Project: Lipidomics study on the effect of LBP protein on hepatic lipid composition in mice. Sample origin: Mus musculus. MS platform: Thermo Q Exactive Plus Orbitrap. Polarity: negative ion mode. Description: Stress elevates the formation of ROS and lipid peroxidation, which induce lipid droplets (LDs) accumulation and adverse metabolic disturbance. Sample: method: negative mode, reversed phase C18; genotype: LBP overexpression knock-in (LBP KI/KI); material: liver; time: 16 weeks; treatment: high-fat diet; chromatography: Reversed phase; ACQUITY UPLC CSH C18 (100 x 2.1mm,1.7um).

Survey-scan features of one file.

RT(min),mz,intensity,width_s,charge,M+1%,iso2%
10.40,950.5359,1.1e5,7,-,-,-
10.40,690.5043,1.1e5,6,-,-,-
10.40,980.4812,1.0e5,6,-,-,-
10.40,224.6437,7.9e4,7,-,-,-
10.40,230.0471,7.0e4,12,-,-,-
10.40,257.9371,6.5e4,7,-,-,-
10.40,215.1633,6.4e4,14,-,-,-
10.40,803.5595,6.2e4,8,-,-,-
10.40,239.0906,6.2e4,11,-,-,-
10.40,228.7966,5.3e4,12,-,-,-
10.40,762.5026,4.6e4,11,-,-,-
10.42,882.5481,3.0e5,8,1,43,-
10.42,914.5469,2.6e5,10,1,69,-
10.42,982.5370,1.7e5,8,1,96,-
10.42,1753.1512,1.6e5,6,-,-,-
10.42,1112.4907,1.3e5,10,1,71,-
10.42,1012.5541,1.0e5,7,-,-,-
10.42,874.6113,9.9e4,7,-,-,-
10.42,285.9065,8.9e4,12,-,-,-
10.42,343.2465,7.9e4,15,-,-,-
10.42,239.1270,7.0e4,32,-,-,-
10.42,243.1219,7.0e4,29,-,-,-
10.42,486.3480,5.5e4,12,-,-,-
10.42,1080.5410,4.9e4,8,-,-,-
10.45,956.5316,2.7e5,8,-,-,-
10.45,1044.5029,2.2e5,10,1,70,42
10.45,1036.5563,1.4e5,10,-,-,-
10.45,1103.5373,1.4e5,10,-,-,-
10.45,1017.5215,1.2e5,7,-,-,-
10.45,1164.5054,1.0e5,10,1,66,-
10.45,724.5245,9.3e4,6,-,-,-
10.45,1051.5290,8.9e4,8,-,-,-
10.45,493.2386,7.7e4,15,-,-,-
10.45,215.0640,6.8e4,13,-,-,-
10.45,1180.4779,6.8e4,8,-,-,-
10.45,827.5610,6.2e4,15,-,-,-
10.45,513.3401,6.1e4,12,-,-,-
10.45,289.8833,5.9e4,11,-,-,-
10.45,272.2293,5.8e4,10,-,-,-
10.45,243.1947,4.9e4,11,-,-,-
